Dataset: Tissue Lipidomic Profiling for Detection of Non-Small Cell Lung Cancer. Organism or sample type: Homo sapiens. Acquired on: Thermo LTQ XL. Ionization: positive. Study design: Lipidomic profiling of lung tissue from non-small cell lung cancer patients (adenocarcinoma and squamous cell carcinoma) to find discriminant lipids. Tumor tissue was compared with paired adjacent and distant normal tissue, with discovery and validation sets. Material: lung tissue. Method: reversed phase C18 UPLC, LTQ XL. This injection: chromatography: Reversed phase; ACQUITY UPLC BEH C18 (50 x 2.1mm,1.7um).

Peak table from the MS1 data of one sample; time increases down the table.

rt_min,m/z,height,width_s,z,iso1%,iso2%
16.39,102.421,2.3e5,5,-,-,-
16.39,102.533,8.8e4,16,-,-,-
16.39,1058.834,6.1e4,8,1,64,23
16.39,694.613,5.8e4,6,1,43,-
16.41,856.739,1.4e5,7,1,44,13
16.41,1032.819,7.2e4,6,1,59,14
16.41,925.725,7.0e4,6,1,52,22
16.41,105.424,5.5e4,5,-,-,-
16.41,116.143,5.3e4,53,-,-,-
16.41,105.535,2.9e4,4,-,-,-
16.42,103.111,2.2e5,71,-,-,-
16.42,1464.991,1.0e5,14,1,82,-
16.42,974.816,7.1e4,9,-,-,-
16.42,1022.816,5.3e4,8,1,72,-
16.42,1024.831,4.2e4,5,1,61,-
16.42,724.681,2.8e4,5,1,38,-
16.44,847.759,6.4e4,5,1,26,-
16.44,740.676,5.4e4,8,1,47,-
16.45,1068.348,6.5e4,10,1,90,82
16.45,1202.334,3.3e4,9,1,110,91
16.47,900.791,1.1e5,4,-,-,-
16.47,874.776,4.5e4,8,1,29,-
16.48,875.710,5.7e4,15,1,68,24
16.48,870.829,4.0e4,11,1,42,-
16.48,870.676,3.3e4,11,-,-,-
16.48,849.695,3.0e4,7,1,54,-
16.49,896.848,1.0e5,8,1,82,-
16.49,870.731,9.0e4,13,1,65,23
16.49,896.688,8.0e4,9,-,-,-
16.49,896.649,3.8e4,8,2,73,-
16.51,897.851,6.4e4,8,-,-,-
16.51,870.694,3.6e4,10,-,-,-
16.51,896.552,3.0e4,9,3,177,-
16.51,896.567,2.9e4,6,3,213,-
16.51,897.119,2.5e4,4,2,117,-
16.51,199.060,2.5e4,10,-,-,-
16.51,952.795,2.3e4,13,-,-,-
16.51,897.041,2.2e4,10,2,86,-
16.52,102.869,9.0e4,9,-,-,-
16.52,224.196,6.2e4,9,2,22,-
16.52,897.025,4.0e4,5,-,-,-
16.52,429.559,3.2e4,13,-,-,-
16.52,940.795,2.7e4,11,1,75,-
16.52,217.692,2.4e4,12,-,-,-
16.52,897.597,2.4e4,3,3,105,-
16.52,871.845,2.4e4,6,-,-,-
16.52,431.379,2.3e4,13,-,-,-
16.52,1263.083,2.2e4,9,1,91,-
16.54,901.723,1.6e5,9,1,54,16
16.54,897.731,1.4e5,7,1,39,-
16.54,197.202,8.1e4,10,-,-,-
16.54,917.698,6.4e4,10,1,58,21
16.54,897.690,5.2e4,9,-,-,-
16.54,908.768,5.0e4,13,-,-,-
16.54,199.055,4.2e4,10,-,-,-
16.54,897.900,4.1e4,7,-,-,-
16.54,224.446,3.5e4,9,-,-,-
16.54,1150.883,3.0e4,7,1,62,-
16.54,966.506,2.9e4,18,-,-,-
16.54,1473.979,2.8e4,11,-,-,-
16.54,901.781,2.5e4,9,-,-,-
16.54,618.565,2.3e4,16,-,-,-
16.55,896.731,2.3e5,7,1,58,24
16.55,896.826,1.6e5,9,1,63,36
16.55,896.715,8.3e4,5,1,69,28
16.55,896.869,5.7e4,10,1,62,-
16.55,914.779,4.3e4,8,1,55,-
16.55,896.889,4.2e4,6,1,71,-
16.55,824.764,3.5e4,8,1,71,-
16.55,896.605,3.2e4,5,3,101,-
16.57,105.200,1.3e5,7,-,-,-
16.57,1449.977,8.3e4,11,-,-,-
16.57,105.312,8.1e4,6,-,-,-
16.57,870.807,7.2e4,8,1,55,-
16.57,1466.916,2.6e4,6,1,88,-
16.58,102.421,1.5e5,6,-,-,-
16.58,197.199,6.6e4,16,-,-,-
16.58,969.835,3.1e4,5,1,64,-
16.58,888.765,2.7e4,7,-,-,-
16.58,1467.100,2.3e4,13,-,-,-
16.60,688.602,4.4e4,5,1,44,-
16.60,901.796,3.3e4,14,-,-,-
16.60,870.836,3.3e4,4,1,87,-
16.60,909.771,2.9e4,12,-,-,-
16.60,780.707,2.3e4,10,1,78,-
16.63,1440.991,1.8e5,16,1,96,42
16.63,998.816,1.5e5,11,1,73,-
16.63,832.739,8.3e4,10,1,60,21
16.63,806.722,4.0e4,10,1,39,-
16.63,446.370,2.4e4,10,-,-,-
16.63,1050.847,2.4e4,10,1,66,-
16.64,163.227,1.2e5,11,-,-,-
16.64,912.801,4.9e4,7,1,88,-
16.64,1134.890,2.3e4,5,1,101,-
16.66,1024.832,1.4e5,6,1,66,-
16.66,977.835,8.6e4,8,1,24,-
16.66,105.535,8.0e4,8,-,-,-
16.66,538.518,2.9e4,20,1,40,-
16.67,105.424,1.4e5,8,-,-,-
16.67,445.367,8.9e4,10,-,-,-
16.67,1450.980,7.7e4,10,-,-,-
16.67,1143.369,3.9e4,5,1,64,48
16.67,1471.961,3.8e4,18,1,113,-
16.67,922.731,3.7e4,5,1,67,-
16.67,1277.354,3.7e4,5,1,101,57
16.67,922.848,3.0e4,5,-,-,-
16.67,1467.948,2.5e4,12,-,-,-
16.68,105.648,4.6e4,4,-,-,-
16.68,1276.354,2.6e4,5,-,-,-
16.68,1411.203,2.4e4,4,1,101,51
16.70,102.757,2.0e5,6,-,-,-
16.70,927.739,4.7e4,6,1,73,-
16.70,1142.368,2.7e4,16,-,-,-
16.70,1002.848,2.5e4,8,1,88,-
16.70,218.139,2.4e4,19,-,-,-
16.71,1494.023,2.3e5,24,-,-,-
16.71,934.785,3.3e4,10,1,54,-
16.74,122.125,8.5e4,40,-,-,-
16.74,116.070,2.4e4,21,-,-,-
16.76,794.723,2.2e5,6,1,45,11
16.76,1000.832,1.9e5,9,1,70,-
16.76,1311.176,3.4e4,5,1,67,-
16.76,664.602,2.8e4,10,-,-,-
16.76,768.707,2.4e4,9,1,73,-
16.77,898.700,7.6e4,10,1,64,-
16.77,855.741,3.3e4,6,-,-,-
16.77,1229.808,2.4e4,7,-,-,-
16.79,873.811,2.2e5,10,1,30,27
16.79,898.910,6.3e4,8,1,51,-
16.79,898.668,5.8e4,5,1,58,-
16.79,872.960,3.3e4,4,-,-,-
16.79,899.887,3.1e4,12,-,-,-
16.80,199.056,5.8e4,15,-,-,-
16.80,221.412,3.1e4,6,-,-,-
16.80,873.585,2.6e4,7,-,-,-
16.82,873.823,2.1e5,10,1,31,-
16.82,873.717,1.5e5,6,-,-,-
16.82,877.724,1.5e5,11,-,-,-
16.82,899.729,1.4e5,7,1,31,-
16.82,197.200,1.3e5,7,-,-,-
16.82,903.739,1.1e5,17,-,-,-
16.82,224.699,8.0e4,8,2,20,-
16.82,199.053,7.0e4,7,-,-,-
16.82,218.446,5.7e4,8,-,-,-
16.82,429.573,5.0e4,8,-,-,-
16.82,846.805,4.1e4,9,-,-,-
16.82,873.654,4.1e4,10,-,-,-
16.82,905.747,3.3e4,10,-,-,-
16.82,942.810,2.8e4,10,-,-,-
16.82,873.061,2.8e4,7,2,90,-
16.82,194.950,2.6e4,3,-,-,-
16.82,956.861,2.5e4,9,1,85,-
16.82,916.795,2.3e4,12,-,-,-
16.82,1152.900,2.3e4,7,-,-,-
16.83,218.196,9.4e4,9,-,-,-
16.83,901.822,8.5e4,6,-,-,-
16.83,874.810,8.4e4,8,1,70,-
16.83,873.677,6.6e4,4,-,-,-
16.83,273.508,6.1e4,10,-,-,-
16.83,1026.845,5.3e4,10,1,87,-
16.83,199.061,4.9e4,5,-,-,-
16.83,966.534,4.4e4,8,-,-,-
16.83,919.712,4.2e4,10,1,79,-
16.83,224.950,4.2e4,8,-,-,-
16.83,197.118,2.9e4,12,-,-,-
16.83,241.636,2.8e4,6,-,-,-
16.83,315.606,2.8e4,8,-,-,-
16.83,846.625,2.5e4,19,-,-,-
16.85,872.689,9.2e4,10,1,63,-
16.85,872.868,7.7e4,10,1,41,-
16.85,872.900,7.0e4,9,1,62,-
16.85,872.597,6.7e4,6,3,91,-
16.85,898.918,5.6e4,9,1,43,-
16.85,199.058,5.5e4,10,-,-,-
16.85,898.603,5.4e4,9,-,-,-
16.85,898.681,4.9e4,11,-,-,-
16.85,856.746,4.5e4,6,-,-,-
16.85,872.542,4.0e4,7,3,222,-
16.85,936.800,3.6e4,14,1,94,-
16.85,1229.857,3.1e4,10,-,-,-
16.85,618.584,2.8e4,9,-,-,-
16.85,197.278,2.4e4,11,-,-,-
16.86,898.719,1.0e5,10,-,-,-
16.86,910.784,1.0e5,9,1,65,-
16.86,872.848,7.7e4,4,1,79,-
16.86,904.743,6.4e4,11,-,-,-
16.86,199.064,3.3e4,3,-,-,-
16.87,878.728,9.7e4,10,1,37,-
16.87,1337.187,7.9e4,6,1,117,-
16.87,872.669,5.8e4,10,-,-,-
16.87,926.840,5.2e4,7,-,-,-
16.89,893.699,4.3e4,12,1,71,-
16.89,1136.905,4.0e4,7,1,109,-
16.89,1350.376,2.6e4,6,1,129,-
16.89,1389.217,2.5e4,6,1,67,84
16.90,151.581,2.3e5,4,-,-,-
16.90,151.470,2.2e5,4,-,-,-
16.90,369.351,1.0e5,5,1,34,-
16.90,151.693,5.5e4,4,-,-,-
16.90,1444.008,5.5e4,18,1,55,-
16.90,1052.862,4.2e4,8,1,103,49
16.90,1451.991,4.2e4,9,-,-,-
16.90,1049.896,2.3e4,8,-,-,-
16.92,105.424,8.8e4,6,-,-,-
16.92,718.649,7.8e4,6,1,56,-
16.92,105.535,4.1e4,7,-,-,-
16.92,791.562,2.9e4,15,-,-,-
16.92,705.591,2.8e4,10,-,-,-
16.92,1351.205,2.8e4,6,1,102,-
16.92,1368.158,2.8e4,5,1,84,-
16.92,752.559,2.4e4,8,-,-,-
16.93,328.284,2.9e4,17,-,-,-
16.95,105.648,1.5e5,8,-,-,-
16.95,446.370,2.9e4,6,-,-,-
16.95,650.645,2.2e4,11,-,-,-
16.96,912.801,1.4e5,8,1,63,-
16.96,105.759,9.2e4,7,-,-,-
16.96,889.807,4.8e4,4,1,33,-
16.96,808.739,4.7e4,9,1,57,-
16.96,324.217,2.3e4,8,-,-,-
16.98,924.837,5.5e4,8,1,50,-
16.98,197.200,4.7e4,4,-,-,-
16.98,1473.038,4.2e4,18,-,-,-
16.98,163.227,3.4e4,8,-,-,-
16.99,929.755,6.6e4,8,1,47,22
16.99,925.761,3.4e4,10,1,51,-
16.99,105.872,2.6e4,4,-,-,-
17.01,1002.848,1.2e5,10,1,72,28
17.01,430.408,3.1e4,11,-,-,-
17.01,1313.185,2.8e4,6,1,98,-
17.02,880.775,7.0e4,5,1,51,-
17.02,892.827,4.8e4,5,1,83,-
17.02,906.788,4.2e4,9,1,69,-
17.03,1339.202,1.4e5,10,1,116,-
17.03,1028.864,4.5e4,7,1,94,39
17.03,716.634,3.2e4,5,-,-,-
17.06,900.877,9.3e4,9,1,63,-
17.06,900.709,8.0e4,7,1,43,-
17.06,900.734,7.9e4,10,1,78,-
17.06,1299.178,6.5e4,9,-,-,-
17.06,1426.393,2.8e4,6,-,-,-
17.08,874.723,1.3e5,7,-,-,-
17.08,1263.171,9.2e4,7,1,101,38
17.08,1316.125,7.6e4,3,-,-,-
17.08,874.678,6.9e4,10,-,-,-
17.08,199.062,4.9e4,8,-,-,-
17.08,1316.311,4.5e4,4,-,-,-
17.08,874.587,3.6e4,7,3,206,-
17.09,197.193,1.3e5,6,-,-,-
17.09,199.053,6.6e4,7,-,-,-
17.09,273.508,6.1e4,6,-,-,-
17.09,225.203,5.9e4,9,-,-,-
17.09,877.820,5.3e4,8,-,-,-
17.09,218.950,5.2e4,8,-,-,-
17.09,694.650,4.9e4,10,1,60,-
17.09,875.625,4.3e4,6,-,-,-
17.09,931.840,3.3e4,12,-,-,-
17.09,875.945,3.1e4,7,-,-,-
17.09,1471.340,2.9e4,5,1,112,-
17.09,874.573,2.9e4,6,3,255,-
17.09,225.454,2.8e4,9,-,-,-
17.09,328.805,2.5e4,6,-,-,-
17.09,601.479,2.5e4,11,-,-,-
17.09,197.274,2.4e4,10,-,-,-
17.09,524.572,2.3e4,11,-,-,-
17.11,283.756,1.3e5,10,-,-,-
17.11,197.191,1.3e5,8,-,-,-
17.11,905.755,1.1e5,13,1,82,-
17.11,386.378,1.0e5,6,1,36,-
17.11,218.700,9.1e4,8,2,21,-
17.11,1316.263,8.4e4,7,-,-,-
17.11,1017.935,8.1e4,5,1,69,-
17.11,199.059,7.8e4,8,-,-,-
17.11,1497.355,7.2e4,8,1,86,45
17.11,875.919,5.9e4,10,-,-,-
17.11,1300.184,5.4e4,6,-,-,-
17.11,901.886,5.4e4,5,-,-,-
17.11,966.569,4.8e4,10,-,-,-
17.11,874.990,4.1e4,6,-,-,-
17.11,618.606,3.5e4,9,-,-,-
17.11,241.645,3.5e4,8,-,-,-
17.11,315.617,3.5e4,8,-,-,-
17.11,875.041,2.5e4,5,-,-,-
17.11,154.653,2.4e4,9,-,-,-
17.11,190.929,2.3e4,6,-,-,-
17.12,900.886,1.1e5,6,1,53,-
17.12,199.056,8.4e4,10,-,-,-
17.12,875.858,7.7e4,6,-,-,-
17.12,796.739,7.5e4,8,1,49,-
17.12,429.590,6.0e4,10,-,-,-
17.12,875.697,5.7e4,3,-,-,-
17.12,1321.160,4.2e4,9,-,-,-
17.12,1315.367,3.4e4,5,-,-,-
17.12,875.651,3.2e4,11,-,-,-
17.12,900.963,3.0e4,8,-,-,-
17.12,958.878,2.3e4,10,-,-,-
17.12,883.770,2.3e4,9,-,-,-
17.14,900.835,2.3e5,9,-,-,-
17.14,879.740,1.7e5,11,1,61,23
17.14,874.733,1.6e5,9,1,54,-
17.14,901.770,1.2e5,10,1,45,-
17.14,692.634,9.5e4,7,1,61,-
17.14,848.804,9.2e4,7,1,46,42
17.14,900.745,8.9e4,10,-,-,-
17.14,1298.180,7.6e4,7,-,-,-
17.14,874.933,5.9e4,8,1,50,-
17.14,938.816,3.7e4,11,-,-,-
17.14,900.953,3.4e4,9,-,-,-
17.15,338.341,6.5e4,13,-,-,-
17.15,853.726,5.8e4,9,1,70,-
17.15,900.902,4.5e4,7,-,-,-
17.15,895.714,4.2e4,10,1,66,-
17.15,199.064,3.7e4,9,-,-,-
17.15,1138.922,2.9e4,5,-,-,-
17.16,1367.235,4.2e4,6,1,101,46
17.16,905.826,4.1e4,10,-,-,-
17.16,926.786,3.7e4,7,-,-,-
17.16,921.729,3.2e4,10,1,71,-
17.16,121.120,2.9e4,6,-,-,-
17.18,718.649,5.8e4,5,1,40,-
17.18,1077.928,3.7e4,8,1,67,-
17.18,939.817,3.3e4,11,-,-,-
17.18,1051.912,3.1e4,6,-,-,-
17.18,1320.156,3.0e4,11,-,-,-
17.18,1443.004,2.9e4,5,1,82,-
17.19,197.196,8.5e4,4,-,-,-
17.19,1491.008,3.7e4,13,1,77,-
17.19,705.578,2.2e4,8,-,-,-
17.21,1472.040,1.8e5,12,1,48,-
17.21,1329.218,8.7e4,7,1,86,59
17.21,1498.055,7.0e4,25,1,56,-
17.21,1445.021,3.2e4,13,-,-,-
17.22,105.872,1.1e5,7,-,-,-
17.22,1303.203,2.3e4,6,1,124,64
17.24,836.771,2.1e5,7,1,54,13
17.24,914.816,1.8e5,8,1,51,-
17.24,105.983,6.4e4,6,-,-,-
17.24,981.866,5.1e4,10,-,-,-
17.24,324.217,3.6e4,13,-,-,-
17.25,916.833,1.1e5,5,1,55,21
17.27,908.805,8.5e4,7,1,58,17
17.27,1030.878,3.4e4,11,1,62,34
17.27,810.755,2.5e4,10,1,75,-
17.28,103.093,2.0e5,11,-,-,-
17.28,931.771,4.5e4,11,1,65,-
17.28,934.820,2.4e4,9,1,73,-
17.28,118.122,2.2e4,8,-,-,-
17.30,882.791,8.5e4,6,1,52,-
17.30,956.854,6.3e4,7,-,-,-
17.31,1004.863,7.6e4,16,1,67,-
17.31,856.776,3.0e4,7,1,66,-
17.31,940.831,2.7e4,19,-,-,-
17.33,121.124,2.5e4,6,-,-,-
17.34,877.764,7.9e4,8,-,-,-
17.34,103.429,5.3e4,7,-,-,-
17.36,902.735,7.0e4,7,1,62,-
17.36,902.888,7.0e4,10,1,51,-
17.36,902.908,7.0e4,8,1,49,-
17.36,877.726,6.5e4,6,-,-,-
17.36,100.650,5.0e4,5,-,-,-
17.36,902.692,3.1e4,6,-,-,-
17.36,902.949,2.4e4,8,-,-,-
17.37,197.198,7.2e4,3,-,-,-
17.37,923.745,2.6e4,11,-,-,-
17.39,219.203,4.7e4,8,-,-,-
17.39,856.744,4.0e4,9,-,-,-
17.39,225.707,3.4e4,8,-,-,-
17.39,219.454,2.7e4,8,-,-,-
17.39,1178.908,2.4e4,7,1,92,-
17.39,903.726,2.2e4,7,-,-,-
17.40,881.756,1.6e5,10,1,48,18
17.40,876.762,1.3e5,8,-,-,-
17.40,103.205,1.3e5,14,-,-,-
17.40,199.060,5.1e4,8,-,-,-
17.40,876.901,4.7e4,8,-,-,-
17.40,933.856,4.6e4,9,-,-,-
17.40,877.884,4.0e4,8,-,-,-
17.40,876.701,3.8e4,7,1,43,-
17.40,897.731,3.0e4,11,1,58,-
17.40,429.581,2.9e4,11,-,-,-
17.40,966.550,2.7e4,9,-,-,-
17.41,902.851,1.2e5,10,1,69,-
17.41,902.784,9.8e4,11,1,69,27
17.41,103.317,7.1e4,10,-,-,-
17.41,960.888,5.8e4,7,1,81,-
17.41,880.824,5.6e4,3,-,-,-
17.41,850.820,5.2e4,6,1,54,48
17.41,884.806,5.1e4,12,1,69,28
17.41,850.748,4.9e4,5,1,66,-
17.41,855.742,4.5e4,9,-,-,-
17.41,273.508,3.9e4,9,-,-,-
17.43,907.770,9.9e4,11,1,67,25
17.43,858.792,5.2e4,8,1,73,-
17.43,915.819,3.1e4,6,-,-,-
17.44,668.634,2.1e5,5,1,45,12
17.44,369.351,2.0e5,6,1,25,-
17.44,146.696,1.9e5,5,-,-,-
17.44,146.584,1.8e5,5,-,-,-
17.44,1303.211,8.2e4,6,1,45,-
17.44,1302.207,6.2e4,7,-,-,-
